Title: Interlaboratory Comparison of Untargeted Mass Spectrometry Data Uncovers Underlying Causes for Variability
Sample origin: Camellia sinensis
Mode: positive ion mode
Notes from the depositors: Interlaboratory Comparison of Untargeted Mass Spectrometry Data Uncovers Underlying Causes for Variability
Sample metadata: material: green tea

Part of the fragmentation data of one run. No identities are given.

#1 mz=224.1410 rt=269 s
strong (>30%): 93.070 121.066 165.055
medium (5-30%): 79.055 97.970 166.059
weak (<5%): 60.081 91.054 101.950 137.963

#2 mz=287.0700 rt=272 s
strong (>30%): 109.103 121.030 123.045 135.085 139.039 234.077 249.047
medium (5-30%): 93.069 165.055 178.044

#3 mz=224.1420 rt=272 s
strong (>30%): 93.070 165.055
medium (5-30%): 79.055 101.951 121.065 166.060
weak (<5%): 58.066 91.053 119.051 138.971

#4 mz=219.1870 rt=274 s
strong (>30%): 136.932 203.143
medium (5-30%): 118.921 119.050 161.134 163.042 178.125 204.147

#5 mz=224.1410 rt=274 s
strong (>30%): 165.055
medium (5-30%): 79.057 93.070 97.970 101.950 121.065 166.060
weak (<5%): 91.053 94.073 141.957

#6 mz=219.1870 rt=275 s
strong (>30%): 136.932 203.144
medium (5-30%): 118.921 119.051 163.036 178.125 204.146
weak (<5%): 121.103 161.136 163.045

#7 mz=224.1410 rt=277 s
strong (>30%): 93.071 165.055
medium (5-30%): 79.054 97.969 101.952 121.066 166.059
weak (<5%): 91.056 119.048 141.960

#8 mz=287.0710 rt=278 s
strong (>30%): 125.002 207.079
medium (5-30%): 79.054 125.107 139.039 208.084 245.079 249.051 249.874 269.094

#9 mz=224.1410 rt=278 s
strong (>30%): 93.071 165.056
medium (5-30%): 79.054 101.950 121.066 166.059
weak (<5%): 97.970 119.050 137.963

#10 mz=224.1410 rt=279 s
strong (>30%): 121.065 165.056
medium (5-30%): 79.054 93.071 101.951 166.059
weak (<5%): 58.064 97.970 182.965

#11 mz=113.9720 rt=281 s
strong (>30%): 58.065 59.070 77.039
medium (5-30%): 70.992 74.098 75.104 81.994 89.035 103.952 105.896

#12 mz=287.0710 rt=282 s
strong (>30%): 121.033 139.038 163.073 243.173 245.079 249.044 273.070
medium (5-30%): 123.044 203.139 210.090

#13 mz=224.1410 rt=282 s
strong (>30%): 121.065 165.055
medium (5-30%): 79.056 93.070 97.971 101.951 163.073 166.058
weak (<5%): 137.966 141.959

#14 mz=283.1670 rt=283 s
strong (>30%): 177.089
medium (5-30%): 178.091 207.100
weak (<5%): 253.142

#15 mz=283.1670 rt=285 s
strong (>30%): 177.089
medium (5-30%): 178.092 207.101
weak (<5%): 163.072 253.138

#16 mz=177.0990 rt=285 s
strong (>30%): 98.962
medium (5-30%): 69.047 93.974 97.991 98.984 105.067 133.102 137.962 139.991 149.024

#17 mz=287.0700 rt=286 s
strong (>30%): 121.023 139.041 165.008 165.912 249.058
medium (5-30%): 95.047 123.043 173.099 245.093 249.872

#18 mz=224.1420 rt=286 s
strong (>30%): 93.071 165.054
medium (5-30%): 79.055 97.969 101.950 121.065 166.058
weak (<5%): 58.064 60.081 138.973

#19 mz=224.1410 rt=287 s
strong (>30%): 93.071 165.056
medium (5-30%): 97.970 101.951 119.052 121.066 166.059
weak (<5%): 58.065 79.054 141.957

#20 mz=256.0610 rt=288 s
strong (>30%): 194.010
medium (5-30%): 136.932 195.013 196.007
weak (<5%): 165.979

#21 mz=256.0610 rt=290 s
strong (>30%): 136.932 194.010
medium (5-30%): 118.921 154.943 177.956 195.011 196.006

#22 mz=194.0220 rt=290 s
strong (>30%): 113.964 138.067
medium (5-30%): 72.937 135.046 139.070
weak (<5%): 71.953 110.067 110.076 115.964 194.019

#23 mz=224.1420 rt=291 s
strong (>30%): 93.070 121.066 165.056
medium (5-30%): 79.056 101.951 166.061
weak (<5%): 58.065 97.968 119.052 182.964

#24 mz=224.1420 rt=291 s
strong (>30%): 93.070 121.066 165.056
medium (5-30%): 58.066 79.055 101.951 166.058
weak (<5%): 60.080 94.072 119.049

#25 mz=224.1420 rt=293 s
strong (>30%): 93.070 165.056
medium (5-30%): 79.056 101.950 119.050 121.064 166.058
weak (<5%): 97.969 137.963

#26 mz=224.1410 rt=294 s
strong (>30%): 121.066 165.056
medium (5-30%): 79.054 93.071 101.950 119.049 166.060
weak (<5%): 97.971 141.961 182.962

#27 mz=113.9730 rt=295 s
strong (>30%): 58.068 77.039 98.987
medium (5-30%): 59.078 72.079 74.094 77.031 91.001 95.025 112.063

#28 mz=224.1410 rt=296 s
strong (>30%): 121.066 165.056
medium (5-30%): 79.056 93.071 101.950 119.049 166.058
weak (<5%): 58.067 97.970

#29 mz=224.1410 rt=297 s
strong (>30%): 121.066 165.056
medium (5-30%): 79.056 93.071 101.951 166.057
weak (<5%): 58.065 119.051

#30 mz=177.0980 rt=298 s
strong (>30%): 98.962 98.986
medium (5-30%): 56.963 106.077 118.087 131.087 137.963 139.989 148.073 162.055

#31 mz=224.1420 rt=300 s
strong (>30%): 93.071 121.065 165.056
medium (5-30%): 79.054 101.951 119.051 166.060
weak (<5%): 58.066 94.074 137.965

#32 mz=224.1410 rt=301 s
strong (>30%): 93.070 121.066 165.056
medium (5-30%): 79.055 101.950 166.059
weak (<5%): 58.065 91.055 119.055 122.070

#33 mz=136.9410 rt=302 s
strong (>30%): 98.961 98.985
medium (5-30%): 80.974
weak (<5%): 95.012

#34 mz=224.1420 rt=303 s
strong (>30%): 93.070 165.056
medium (5-30%): 79.055 101.950 121.065 166.060
weak (<5%): 91.053 94.075 119.050 138.973

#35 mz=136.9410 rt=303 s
strong (>30%): 98.985
medium (5-30%): 80.974 98.962

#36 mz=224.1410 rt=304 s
strong (>30%): 93.071 165.056
medium (5-30%): 79.056 101.951 121.066 166.058
weak (<5%): 97.969 119.052 182.965

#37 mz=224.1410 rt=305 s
strong (>30%): 165.056
medium (5-30%): 79.055 93.071 101.952 121.065 166.060
weak (<5%): 97.970 119.050 122.069 138.972

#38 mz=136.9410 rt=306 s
strong (>30%): 98.984
medium (5-30%): 80.974 98.963

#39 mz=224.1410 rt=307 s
strong (>30%): 93.071 165.055
medium (5-30%): 60.082 79.055 101.950 121.065 166.058
weak (<5%): 58.066

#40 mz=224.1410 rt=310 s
strong (>30%): 93.070 121.065 165.055
medium (5-30%): 79.055 101.950 119.050 137.966 166.061 182.964
weak (<5%): 97.970

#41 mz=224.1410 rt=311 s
strong (>30%): 93.070 165.055
medium (5-30%): 79.055 101.951 121.066 166.058 187.131
weak (<5%): 58.065 97.969 182.961

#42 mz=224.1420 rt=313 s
strong (>30%): 93.071 121.065 165.055 187.131
medium (5-30%): 101.950 119.050 166.059 182.125 186.130
weak (<5%): 141.937

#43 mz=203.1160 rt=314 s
strong (>30%): 83.084 93.069 109.101 115.965 121.043 124.968 145.104 147.118 161.130 161.980

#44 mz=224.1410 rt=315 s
strong (>30%): 93.070 165.055
medium (5-30%): 79.055 101.951 121.065 166.058
weak (<5%): 94.074 119.049 138.973 182.959

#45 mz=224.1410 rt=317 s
strong (>30%): 93.070 121.065 165.055
medium (5-30%): 79.055 101.951 166.059
weak (<5%): 60.081 119.050 137.965 141.943

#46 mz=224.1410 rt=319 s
strong (>30%): 93.071 121.066 165.056
medium (5-30%): 79.056 101.950 166.059
weak (<5%): 95.086 97.970 119.051 138.973

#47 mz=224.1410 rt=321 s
strong (>30%): 165.056
medium (5-30%): 58.066 79.055 93.070 101.950 121.066 137.965 166.058
weak (<5%): 60.081 141.935

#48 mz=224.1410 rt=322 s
strong (>30%): 93.071 121.066 165.055
medium (5-30%): 79.056 101.951 166.060 175.148 182.962
weak (<5%): 97.969 119.050

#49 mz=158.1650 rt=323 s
strong (>30%): 102.092
medium (5-30%): 72.043 103.095 117.960
weak (<5%): 76.934 115.965 116.107

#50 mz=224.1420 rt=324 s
strong (>30%): 93.070 165.056 207.033
medium (5-30%): 79.055 101.950 121.066 166.060 208.033 209.031
weak (<5%): 97.969

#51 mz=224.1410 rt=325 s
strong (>30%): 165.056
medium (5-30%): 79.054 93.070 101.950 119.051 121.066 166.059 207.033
weak (<5%): 122.069 208.036

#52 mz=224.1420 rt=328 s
strong (>30%): 93.071 121.066 165.056
medium (5-30%): 79.056 97.968 101.950 166.060
weak (<5%): 119.049 122.069 182.961

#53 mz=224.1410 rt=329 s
strong (>30%): 93.070 165.055
medium (5-30%): 79.056 101.951 121.065 166.058
weak (<5%): 91.054 207.035

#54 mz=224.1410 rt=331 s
strong (>30%): 121.066 165.056
medium (5-30%): 79.054 93.070 100.112 101.951 119.050 143.119 166.060
weak (<5%): 94.073

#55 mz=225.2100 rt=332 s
strong (>30%): 100.113
medium (5-30%): 83.086 101.116 143.119 165.056
weak (<5%): 93.070 121.065 144.121

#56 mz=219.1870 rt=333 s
strong (>30%): 136.932
medium (5-30%): 118.921 119.050 163.040 178.124 203.144
weak (<5%): 142.066 165.052 204.145

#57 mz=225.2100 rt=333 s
strong (>30%): 100.113 143.119
medium (5-30%): 83.086 101.116 165.056
weak (<5%): 93.071 121.066

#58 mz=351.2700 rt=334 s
strong (>30%): 241.196 259.206
medium (5-30%): 121.101 135.117 147.118 149.133 161.134 175.147 185.135 260.210

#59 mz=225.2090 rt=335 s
strong (>30%): 100.112 143.118 165.056
medium (5-30%): 83.086 93.071 101.116 101.951 121.065 166.058
weak (<5%): 61.040

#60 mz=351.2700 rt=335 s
strong (>30%): 241.195 259.206
medium (5-30%): 133.102 135.119 147.118 149.133 159.118 161.134 175.148 260.209

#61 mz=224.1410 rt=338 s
strong (>30%): 93.070 100.112 165.055
medium (5-30%): 79.054 101.951 119.050 121.066 143.117 166.058
weak (<5%): 137.964

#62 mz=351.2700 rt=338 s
strong (>30%): 259.206
medium (5-30%): 133.102 135.117 147.118 159.117 161.133 175.149 231.210 241.195 260.210

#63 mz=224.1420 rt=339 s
strong (>30%): 121.066 165.056
medium (5-30%): 79.054 93.070 100.112 101.952 143.119 166.059
weak (<5%): 58.065

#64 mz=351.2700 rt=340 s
strong (>30%): 147.118 161.137 259.206
medium (5-30%): 93.071 133.099 135.115 241.197 260.208 261.221 263.159

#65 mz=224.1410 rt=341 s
strong (>30%): 93.071 165.055
medium (5-30%): 79.054 100.113 101.951 121.066 166.058
weak (<5%): 143.119

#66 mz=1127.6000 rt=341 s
strong (>30%): 163.061 507.383
medium (5-30%): 151.071 407.335 419.331 437.343 467.348 479.353 489.373 489.398

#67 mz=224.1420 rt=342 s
strong (>30%): 93.071 121.066 165.055
medium (5-30%): 58.065 79.055 100.113 101.951 143.117 166.060
weak (<5%): 122.069

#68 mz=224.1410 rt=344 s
strong (>30%): 165.055
medium (5-30%): 79.055 93.071 100.112 101.951 121.066 166.056
weak (<5%): 58.066 91.053

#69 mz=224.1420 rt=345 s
strong (>30%): 93.071 121.066 165.055
medium (5-30%): 79.054 100.112 101.950 166.059
weak (<5%): 58.065

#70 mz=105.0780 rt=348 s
strong (>30%): 77.039 79.054
medium (5-30%): 78.041 103.052 103.059

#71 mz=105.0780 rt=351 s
strong (>30%): 63.021 66.033 77.039 79.055
medium (5-30%): 65.029 65.043 70.063 89.080 91.051 92.055

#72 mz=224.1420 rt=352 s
strong (>30%): 93.071 165.055
medium (5-30%): 79.054 100.112 119.050 121.066 166.059
weak (<5%): 58.066 101.951

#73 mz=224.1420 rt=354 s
strong (>30%): 93.070 165.055
medium (5-30%): 79.054 100.113 101.949 119.049 121.065 166.058
weak (<5%): 94.074

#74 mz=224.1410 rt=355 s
strong (>30%): 165.056
medium (5-30%): 79.055 93.070 100.113 101.950 119.049 121.066 166.059
weak (<5%): 94.073 122.068

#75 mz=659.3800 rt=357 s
strong (>30%): 283.151
medium (5-30%): 207.102 211.145 253.137 284.154 315.180 475.226 534.804 539.092 641.443

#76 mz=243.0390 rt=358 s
strong (>30%): 72.045 153.979 162.080 164.041 179.065 195.059
medium (5-30%): 76.022 133.053 149.030 154.987

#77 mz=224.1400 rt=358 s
strong (>30%): 93.071 121.065 165.056
medium (5-30%): 79.055 100.111 101.950 119.050 166.059
weak (<5%): 58.067 122.068

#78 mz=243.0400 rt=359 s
strong (>30%): 72.045 153.979 162.080 164.042 179.064 195.059
medium (5-30%): 76.023 133.054 149.028 154.982

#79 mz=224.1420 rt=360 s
strong (>30%): 93.070 121.065 165.055
medium (5-30%): 58.066 79.054 101.950 166.062
weak (<5%): 60.082 77.037 94.076

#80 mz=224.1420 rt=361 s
strong (>30%): 93.071 165.055
medium (5-30%): 79.055 100.114 101.950 121.066 166.057
weak (<5%): 94.074 119.049 182.963

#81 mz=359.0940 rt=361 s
strong (>30%): 328.056 344.052
medium (5-30%): 236.858 255.195 269.248 313.054 326.031 344.302 345.045 345.057

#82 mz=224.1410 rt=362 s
strong (>30%): 93.070 121.065 165.055
medium (5-30%): 79.055 100.113 101.949 122.069 166.058
weak (<5%): 119.049 141.936

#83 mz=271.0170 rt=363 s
strong (>30%): 72.045
medium (5-30%): 81.071 165.979 166.070 167.073 201.122 205.152 225.944 235.129 254.116

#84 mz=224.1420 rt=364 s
strong (>30%): 93.070 121.065 165.055
medium (5-30%): 79.056 101.950 119.048 166.054 166.064
weak (<5%): 58.066 100.112

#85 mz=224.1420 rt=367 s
strong (>30%): 93.071 165.055
medium (5-30%): 79.055 100.113 101.951 121.065 166.057
weak (<5%): 119.049 122.067 182.963

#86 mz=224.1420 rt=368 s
strong (>30%): 93.070 121.065 165.056
medium (5-30%): 79.055 100.113 101.951 166.059
weak (<5%): 60.081 102.927 182.963

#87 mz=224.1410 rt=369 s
strong (>30%): 93.071 121.066 165.055
medium (5-30%): 101.949 166.057
weak (<5%): 60.080 79.055 100.113 122.069 182.964

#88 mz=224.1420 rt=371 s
strong (>30%): 93.070 165.055
medium (5-30%): 79.054 100.112 101.950 121.065 166.061
weak (<5%): 58.066 60.081

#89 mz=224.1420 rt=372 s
strong (>30%): 93.070 165.056
medium (5-30%): 101.950 119.051 121.065 166.059
weak (<5%): 58.066 79.055 102.926 137.965

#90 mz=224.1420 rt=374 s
strong (>30%): 93.070 165.056
medium (5-30%): 79.055 101.950 119.050 121.066 122.067 166.058
weak (<5%): 100.112 138.974

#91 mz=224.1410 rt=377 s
strong (>30%): 165.056
medium (5-30%): 79.055 93.070 101.950 119.050 121.066 166.060
weak (<5%): 94.072 122.068 167.061

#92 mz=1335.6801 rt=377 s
strong (>30%): 417.316 435.327 436.329 453.335 454.341 583.378 601.387 602.392 619.398
medium (5-30%): 471.347

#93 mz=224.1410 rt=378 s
strong (>30%): 93.071 165.055
medium (5-30%): 100.111 101.952 121.066 166.059
weak (<5%): 58.066 79.055 122.068 137.965

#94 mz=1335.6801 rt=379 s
strong (>30%): 191.180 417.317 435.325 453.338 583.372 584.381 601.389 602.392 619.391
medium (5-30%): 454.345

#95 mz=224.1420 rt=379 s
strong (>30%): 93.070 121.066 165.056
medium (5-30%): 79.053 101.950 166.058
weak (<5%): 58.066 122.068 138.973 143.118

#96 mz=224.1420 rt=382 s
strong (>30%): 93.071 121.065 165.055
medium (5-30%): 60.081 79.056 91.057 100.113 101.950 166.061
weak (<5%): 119.049

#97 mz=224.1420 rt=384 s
strong (>30%): 93.071 121.065 165.056
medium (5-30%): 79.055 101.950 166.059
weak (<5%): 58.064 102.926 119.050

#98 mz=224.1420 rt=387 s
strong (>30%): 93.071 165.056
medium (5-30%): 79.055 101.950 119.050 121.066 166.058
weak (<5%): 60.081 100.113

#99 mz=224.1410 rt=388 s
strong (>30%): 93.071 165.055
medium (5-30%): 101.951 119.049 121.066 166.057
weak (<5%): 100.111

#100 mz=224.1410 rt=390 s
strong (>30%): 93.070 165.055
medium (5-30%): 79.055 101.952 119.049 121.066 166.059
weak (<5%): 58.066 60.081 141.937

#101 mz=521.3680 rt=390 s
strong (>30%): 171.102 227.128 241.196 245.139 259.205 260.208 333.243
medium (5-30%): 161.134 334.243 503.333

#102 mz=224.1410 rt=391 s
strong (>30%): 93.070 121.065 165.055
medium (5-30%): 79.055 101.950 166.056
weak (<5%): 60.081 119.050

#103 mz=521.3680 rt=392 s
strong (>30%): 171.102 227.127 241.194 245.139 259.207 333.243 503.335
medium (5-30%): 125.095 175.146 334.242

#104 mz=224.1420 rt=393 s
strong (>30%): 93.070 165.056
medium (5-30%): 60.081 79.054 101.951 121.066 166.057
weak (<5%): 100.111 102.925 182.962

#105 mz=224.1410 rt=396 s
strong (>30%): 93.070 165.056
medium (5-30%): 79.054 101.951 121.066 166.058
weak (<5%): 58.065 100.113 119.052 182.963

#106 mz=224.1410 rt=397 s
strong (>30%): 93.071 165.056
medium (5-30%): 79.056 100.112 121.066 166.057
weak (<5%): 58.065 94.075 101.951 119.051

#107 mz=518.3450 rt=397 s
strong (>30%): 104.108 184.073
medium (5-30%): 185.077 500.314 501.314

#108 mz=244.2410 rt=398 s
strong (>30%): 62.060 226.215 227.202
medium (5-30%): 81.070 85.102 95.086 109.103 124.089 183.173 228.201

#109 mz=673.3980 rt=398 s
strong (>30%): 207.099 283.152 359.204
medium (5-30%): 284.155 360.205
weak (<5%): 177.088 184.074 208.101

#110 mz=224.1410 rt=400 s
strong (>30%): 93.070 165.055
medium (5-30%): 79.054 101.951 119.049 121.066 166.057
weak (<5%): 58.066 100.115 122.068

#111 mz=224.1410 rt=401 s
strong (>30%): 93.070 165.055
medium (5-30%): 79.055 100.112 101.950 121.065 166.060
weak (<5%): 58.065 102.927 119.050

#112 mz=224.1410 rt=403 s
strong (>30%): 165.056
medium (5-30%): 79.055 93.071 121.065 122.069 166.060
weak (<5%): 101.953

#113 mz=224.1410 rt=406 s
strong (>30%): 93.070 121.066 165.056
medium (5-30%): 79.057 101.951 166.059
weak (<5%): 91.056 119.050 137.963 143.119

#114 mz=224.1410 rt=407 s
strong (>30%): 93.070 121.066 165.055
medium (5-30%): 79.054 119.049 137.963 166.056
weak (<5%): 58.065 60.080 122.069

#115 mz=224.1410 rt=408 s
strong (>30%): 93.070 165.056
medium (5-30%): 58.064 79.055 100.112 101.952 121.066 166.061
weak (<5%): 60.080 99.969

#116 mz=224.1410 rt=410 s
strong (>30%): 93.071 165.056
medium (5-30%): 79.056 94.074 100.114 119.050 121.065 122.068 166.056
weak (<5%): 101.949

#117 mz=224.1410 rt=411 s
strong (>30%): 93.070 165.056
medium (5-30%): 79.056 100.113 101.950 121.065 166.057
weak (<5%): 94.073 119.049 182.962

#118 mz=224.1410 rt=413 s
strong (>30%): 93.071 121.066 165.055
medium (5-30%): 58.067 79.056 101.950 119.050 166.059
weak (<5%): 100.115 182.962
